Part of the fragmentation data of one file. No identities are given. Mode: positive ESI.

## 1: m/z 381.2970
**+++ (> 25 %)** 381.296
**++ (5–25 %)** 64.978 88.978 90.976 134.092 140.079 142.080 147.116 176.922 195.102 259.136 261.217 277.061 278.960 310.080 317.207
**+ (≤ 5 %)** 135.109 166.165

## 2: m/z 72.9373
**+++ (> 25 %)** 44.050 45.034 55.934 72.937
**++ (5–25 %)** 42.034 43.017 56.051 70.065
**+ (≤ 5 %)** 43.028 57.058

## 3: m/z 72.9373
**+++ (> 25 %)** 45.034 55.934 72.937
**++ (5–25 %)** 42.034 43.018 44.050 46.067
**+ (≤ 5 %)** 43.055

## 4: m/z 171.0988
**+++ (> 25 %)** 43.018 93.974 96.936 140.915
**++ (5–25 %)** 94.970 97.937 168.207
**+ (≤ 5 %)** 52.945 96.974

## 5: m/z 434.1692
**+++ (> 25 %)** 163.061 237.079
**++ (5–25 %)** 57.069 150.028 238.078 281.050
**+ (≤ 5 %)** 43.018 59.032 71.086 85.099 90.977 98.984 108.045 135.079 149.024 311.083 323.373 385.108

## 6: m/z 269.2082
**+++ (> 25 %)** 57.070 61.916 64.977 73.041 76.995 97.099 126.097 161.131 167.858 211.090 211.152 223.096
**++ (5–25 %)** 51.938 163.114 167.910 223.136

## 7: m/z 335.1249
**+++ (> 25 %)** 91.055 335.125
**++ (5–25 %)** 56.964 90.973 165.870 187.149 228.903 258.992 303.225
**+ (≤ 5 %)** 56.995 140.842 205.025 228.939 259.029 298.252 303.263

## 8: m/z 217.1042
**+++ (> 25 %)** 55.935 80.948 84.938 85.028 156.866 171.982
**++ (5–25 %)** 77.006 129.069 130.064 140.872 142.907 154.944 161.134 168.921 171.065 217.101

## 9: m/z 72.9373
**+++ (> 25 %)** 45.034 55.934 72.936
**++ (5–25 %)** 43.054 44.048 44.997
**+ (≤ 5 %)** 41.040 44.582 56.262 56.437

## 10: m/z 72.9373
**+++ (> 25 %)** 44.050 45.034 45.053 55.935 72.937
**++ (5–25 %)** 43.018 44.013
**+ (≤ 5 %)** 42.033 44.189 58.063

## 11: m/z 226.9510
**+++ (> 25 %)** 90.977 167.019
**++ (5–25 %)** 73.039 123.079 126.875 137.008 199.098
**+ (≤ 5 %)** 64.995 99.042 163.108 205.772

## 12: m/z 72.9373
**+++ (> 25 %)** 45.034 55.935 72.938
**++ (5–25 %)** 41.039 43.019 44.050 46.067 55.054
**+ (≤ 5 %)** 58.041

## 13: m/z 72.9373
**+++ (> 25 %)** 44.050 55.934 72.937
**++ (5–25 %)** 41.038 43.017 44.013 45.033

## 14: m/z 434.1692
**+++ (> 25 %)** 163.060 237.079
**++ (5–25 %)** 85.028 238.080
**+ (≤ 5 %)** 131.032 263.931 281.048 327.830 366.874 417.205

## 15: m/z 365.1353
**+++ (> 25 %)** 365.134
**++ (5–25 %)** 80.944 81.069 97.098 134.986 185.039 202.104 333.131 347.105
**+ (≤ 5 %)** 90.974 135.020 203.048 243.090 250.877 265.120 294.143 305.059 335.056

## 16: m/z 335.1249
**+++ (> 25 %)** 219.168 335.121
**++ (5–25 %)** 88.974 141.129 186.139 199.090 245.792 258.934 274.200 275.092 277.175
**+ (≤ 5 %)** 219.215 224.890 227.904 303.118

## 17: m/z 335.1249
**+++ (> 25 %)** 64.976 184.893 335.123
**++ (5–25 %)** 204.131 207.094 210.986 214.917 226.893
**+ (≤ 5 %)** 87.046 204.165 231.900

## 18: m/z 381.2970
**+++ (> 25 %)** 64.978 333.039 381.294
**++ (5–25 %)** 73.040 88.978 113.067 176.920 235.171 261.107 319.221 349.221
**+ (≤ 5 %)** 73.082 111.041 127.118 197.073 261.141 318.127 337.314

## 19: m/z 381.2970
**+++ (> 25 %)** 90.977 100.112 236.175 336.022 381.301
**++ (5–25 %)** 47.069 90.997 93.073 100.138 161.129 304.919 305.794 330.795
**+ (≤ 5 %)** 336.088

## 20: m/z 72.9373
**+++ (> 25 %)** 45.034 55.935 72.937
**++ (5–25 %)** 41.026 42.034 43.018 44.050 45.046

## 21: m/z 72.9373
**+++ (> 25 %)** 41.039 45.034 55.934 72.937
**++ (5–25 %)** 44.049 46.065 55.054
**+ (≤ 5 %)** 56.934 58.039

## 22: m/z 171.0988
**+++ (> 25 %)** 43.020 43.056 66.951 97.938 112.039
**++ (5–25 %)** 97.982

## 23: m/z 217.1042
**+++ (> 25 %)** 44.979 83.047 84.937 156.867 159.070 184.860 217.101
**++ (5–25 %)** 74.094 127.891 139.863 140.869 154.944

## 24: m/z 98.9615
**+++ (> 25 %)** 55.935 70.942 80.973
**++ (5–25 %)** 55.054

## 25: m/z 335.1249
**+++ (> 25 %)** 90.977 335.126
**++ (5–25 %)** 57.070 68.994 91.053 133.084 171.029 237.033 263.876 267.943 273.091 277.138
**+ (≤ 5 %)** 136.979 187.054 211.870 257.864

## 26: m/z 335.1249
**+++ (> 25 %)** 335.125
**++ (5–25 %)** 57.072 90.974 194.950 289.102
**+ (≤ 5 %)** 195.871 225.888

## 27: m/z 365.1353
**+++ (> 25 %)** 365.134
**++ (5–25 %)** 145.026 153.062 180.016 188.919 217.116 241.119 307.188 333.207
**+ (≤ 5 %)** 64.978 126.050 226.896 238.249 240.232 243.096 262.217 335.215 348.122

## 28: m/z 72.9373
**+++ (> 25 %)** 45.033 55.934 72.937
**++ (5–25 %)** 42.033 43.017 44.050 44.997 57.034 70.064
**+ (≤ 5 %)** 42.046 43.438 45.059 45.182 71.068

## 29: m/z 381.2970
**+++ (> 25 %)** 381.297
**++ (5–25 %)** 43.019 80.943 97.099 193.072 196.961 199.881 234.926 317.303
**+ (≤ 5 %)** 199.959 201.121 346.160

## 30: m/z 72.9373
**+++ (> 25 %)** 45.034 55.935 72.937
**++ (5–25 %)** 41.038 42.034 43.017 43.053 44.048 44.998

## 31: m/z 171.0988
**+++ (> 25 %)** 43.055 52.939 84.960 93.964 98.959 139.984
**++ (5–25 %)** 110.959 152.061
**+ (≤ 5 %)** 94.008

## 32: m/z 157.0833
**+++ (> 25 %)** 52.948 56.964 67.935 68.942 79.056 83.930 94.938 96.936 100.931
**++ (5–25 %)** 68.967 101.111 111.081 130.064
**+ (≤ 5 %)** 83.975

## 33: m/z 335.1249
**+++ (> 25 %)** 335.122
**++ (5–25 %)** 74.096 217.992 257.998 267.086 279.108
**+ (≤ 5 %)** 91.077 148.074

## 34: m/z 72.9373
**+++ (> 25 %)** 45.034 55.935 72.937
**++ (5–25 %)** 41.039 46.066
**+ (≤ 5 %)** 41.332 42.033 44.050

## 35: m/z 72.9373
**+++ (> 25 %)** 55.934 72.937
**++ (5–25 %)** 44.050 45.033 57.056
**+ (≤ 5 %)** 41.039 44.996 55.958

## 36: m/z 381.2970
**+++ (> 25 %)** 84.910 95.082 123.074 177.047 221.065 361.244 381.296
**++ (5–25 %)** 55.054 74.095 80.947 121.064 151.071 191.061 227.972 245.982 335.196 363.167
**+ (≤ 5 %)** 87.966

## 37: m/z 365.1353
**+++ (> 25 %)** 365.135
**++ (5–25 %)** 64.977 90.977 98.983 106.965 203.049 307.263
**+ (≤ 5 %)** 111.078 124.122 243.091 269.110 298.905 307.299 333.201 361.074

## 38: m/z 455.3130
**+++ (> 25 %)** 455.313
**++ (5–25 %)** 315.151 329.171 414.810
**+ (≤ 5 %)** 46.065 64.978 130.156 171.004 275.804 283.213 319.798 353.817 378.961 380.812 385.181 391.204 407.280 409.791

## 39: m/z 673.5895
**+++ (> 25 %)** 673.587
**++ (5–25 %)** 305.244
**+ (≤ 5 %)** 129.054 135.115 255.195 305.968 306.244 464.170 539.121 567.078 610.715 641.360

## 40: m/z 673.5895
**+++ (> 25 %)** 673.585
**++ (5–25 %)** 305.241 400.995
**+ (≤ 5 %)** 64.976 305.171 306.245 357.873 365.038 443.228 607.190

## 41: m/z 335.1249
**+++ (> 25 %)** 335.124
**++ (5–25 %)** 55.934 121.095 177.087 182.902 219.175 259.879 303.228
**+ (≤ 5 %)** 246.881 259.929 303.276

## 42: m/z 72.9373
**+++ (> 25 %)** 44.050 45.034 55.935 72.937
**++ (5–25 %)** 42.033 43.379 55.053 58.060
**+ (≤ 5 %)** 43.019 43.037 43.139 57.034

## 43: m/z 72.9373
**+++ (> 25 %)** 43.018 45.034 55.935 72.937
**++ (5–25 %)** 41.038 42.999 43.036 44.050
**+ (≤ 5 %)** 44.061

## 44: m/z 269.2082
**+++ (> 25 %)** 69.068 73.038 74.098 95.084 111.118 116.892 226.246 269.205
**++ (5–25 %)** 73.064

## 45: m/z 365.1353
**+++ (> 25 %)** 365.136
**++ (5–25 %)** 64.979 203.051 243.096 275.794
**+ (≤ 5 %)** 148.934 262.204 269.036 305.127 319.145 333.240 333.282

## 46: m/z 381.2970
**+++ (> 25 %)** 134.087 269.155 350.148 381.295
**++ (5–25 %)** 73.037 100.110 128.943 165.051 239.084 349.851 350.169 363.120
**+ (≤ 5 %)** 57.069

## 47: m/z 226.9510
**+++ (> 25 %)** 90.976
**++ (5–25 %)** 64.977 73.038 167.016
**+ (≤ 5 %)** 137.004 166.859 167.859 195.031 197.031

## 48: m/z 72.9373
**+++ (> 25 %)** 45.034 55.934 72.937
**++ (5–25 %)** 43.017 44.050 57.059
**+ (≤ 5 %)** 45.095

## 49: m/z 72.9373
**+++ (> 25 %)** 42.034 44.050 45.034 55.935 72.938
**++ (5–25 %)** 41.038 43.018 44.013 45.054 56.210 58.066
**+ (≤ 5 %)** 42.537 42.933 42.999

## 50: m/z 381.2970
**+++ (> 25 %)** 246.007 381.298
**++ (5–25 %)** 57.070 64.977 71.084 74.097 90.978 121.063 164.074 220.108 225.075 313.184 335.191 340.194 349.266

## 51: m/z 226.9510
**+++ (> 25 %)** 90.976
**++ (5–25 %)** 95.021 137.009 139.864 167.016
**+ (≤ 5 %)** 85.029 85.063 143.086 152.012

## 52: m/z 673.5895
**+++ (> 25 %)** 673.589
**++ (5–25 %)** 305.244 355.275 416.238 605.856
**+ (≤ 5 %)** 71.088 255.192 306.239 473.038 489.239 508.697 605.801 625.148

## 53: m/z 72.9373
**+++ (> 25 %)** 55.935 72.937
**++ (5–25 %)** 43.019 45.034
**+ (≤ 5 %)** 41.037 42.034 43.031 44.050

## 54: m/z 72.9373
**+++ (> 25 %)** 44.050 45.034 55.934 72.937
**++ (5–25 %)** 41.040 42.035 43.056 45.012 70.065
**+ (≤ 5 %)** 44.228 57.055

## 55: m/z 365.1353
**+++ (> 25 %)** 365.137
**++ (5–25 %)** 90.978 110.060 144.106 275.195 297.902 307.265 333.202
**+ (≤ 5 %)** 64.978 126.050 158.960 203.049 218.877 243.096 275.803 291.300 329.094 347.206

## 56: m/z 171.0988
**+++ (> 25 %)** 69.069 71.049 94.977 96.936 97.939 98.959 135.060
**++ (5–25 %)** 44.013 69.093 98.971 110.921

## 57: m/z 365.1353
**+++ (> 25 %)** 365.135
**++ (5–25 %)** 86.096 106.026 185.038 186.039 190.937 202.857 249.082 262.210 300.860 320.202
**+ (≤ 5 %)** 106.057 117.073 203.049 230.802 261.042 333.196 333.394

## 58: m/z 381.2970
**+++ (> 25 %)** 73.041 121.061 381.294
**++ (5–25 %)** 121.099 201.807 222.007 291.968 310.954 321.017 349.168 349.227
**+ (≤ 5 %)** 73.069 216.916 335.216

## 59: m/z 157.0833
**+++ (> 25 %)** 52.947 53.948 65.945 79.052 83.929 96.938 97.938 157.082
**++ (5–25 %)** 52.035 53.038 53.970 72.939 87.046 112.107 124.959
**+ (≤ 5 %)** 53.984 96.966

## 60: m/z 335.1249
**+++ (> 25 %)** 335.122
**++ (5–25 %)** 45.034 109.100 155.989 258.902 271.123 321.052
**+ (≤ 5 %)** 190.129 258.990 273.023

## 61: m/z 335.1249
**+++ (> 25 %)** 335.124
**++ (5–25 %)** 62.981 133.063 173.049 275.226
**+ (≤ 5 %)** 90.975 173.078 251.186 275.174 291.166 292.955 331.134

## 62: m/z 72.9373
**+++ (> 25 %)** 43.016 45.013 45.033 55.935 72.937
**++ (5–25 %)** 41.038 42.034 44.999 57.056 71.069
**+ (≤ 5 %)** 42.166 44.050 45.218 56.048

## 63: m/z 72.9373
**+++ (> 25 %)** 41.038 44.049 45.034 55.934 72.937
**++ (5–25 %)** 42.034 45.055
**+ (≤ 5 %)** 56.036

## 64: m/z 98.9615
**+++ (> 25 %)** 70.942 80.973
**++ (5–25 %)** 56.048 67.040
**+ (≤ 5 %)** 70.968 81.006

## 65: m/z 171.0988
**+++ (> 25 %)** 43.052 53.947 62.981 94.975 97.936
**++ (5–25 %)** 61.038 62.997 80.943 140.893

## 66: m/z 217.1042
**+++ (> 25 %)** 55.935 83.085 152.928 184.859 217.105
**++ (5–25 %)** 80.947 84.934 130.071 147.083 156.866 173.080
**+ (≤ 5 %)** 83.111 165.885 173.104 184.911

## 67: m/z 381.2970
**+++ (> 25 %)** 57.070 88.976 90.977 381.295
**++ (5–25 %)** 58.961 64.975 115.040 165.127 272.810 318.786 322.139 336.184

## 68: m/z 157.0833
**+++ (> 25 %)** 50.953 51.939 52.948 96.937 97.937 127.055
**++ (5–25 %)** 56.965 83.929 97.966 125.889
**+ (≤ 5 %)** 51.964

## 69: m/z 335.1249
**+++ (> 25 %)** 91.054 163.141 335.125
**++ (5–25 %)** 74.034 160.927 201.102 228.792 247.168 259.000 305.024
**+ (≤ 5 %)** 199.090 305.064

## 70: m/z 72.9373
**+++ (> 25 %)** 44.049 44.997 45.034 55.934 72.937
**++ (5–25 %)** 43.020 43.037 44.013 45.053
**+ (≤ 5 %)** 44.075 56.283

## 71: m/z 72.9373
**+++ (> 25 %)** 44.050 55.935 72.937
**++ (5–25 %)** 41.039 43.227 44.014 45.033 56.050
**+ (≤ 5 %)** 55.812 56.335

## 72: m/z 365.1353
**+++ (> 25 %)** 365.135
**++ (5–25 %)** 57.071 64.977 158.962 203.053 243.094 322.134 347.184
**+ (≤ 5 %)** 162.197 273.798 281.223 333.194

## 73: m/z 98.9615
**+++ (> 25 %)** 70.941 80.973
**++ (5–25 %)** 62.962 71.012 71.928

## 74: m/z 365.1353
**+++ (> 25 %)** 365.134
**++ (5–25 %)** 45.034 46.066 187.147 209.079 229.900 347.126
**+ (≤ 5 %)** 64.979 101.117 107.019 114.057 161.947 187.178 251.120 308.275 318.175 347.183

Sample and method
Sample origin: Homo sapiens
Instrument: 6545 Q-TOF LC/MS
Study: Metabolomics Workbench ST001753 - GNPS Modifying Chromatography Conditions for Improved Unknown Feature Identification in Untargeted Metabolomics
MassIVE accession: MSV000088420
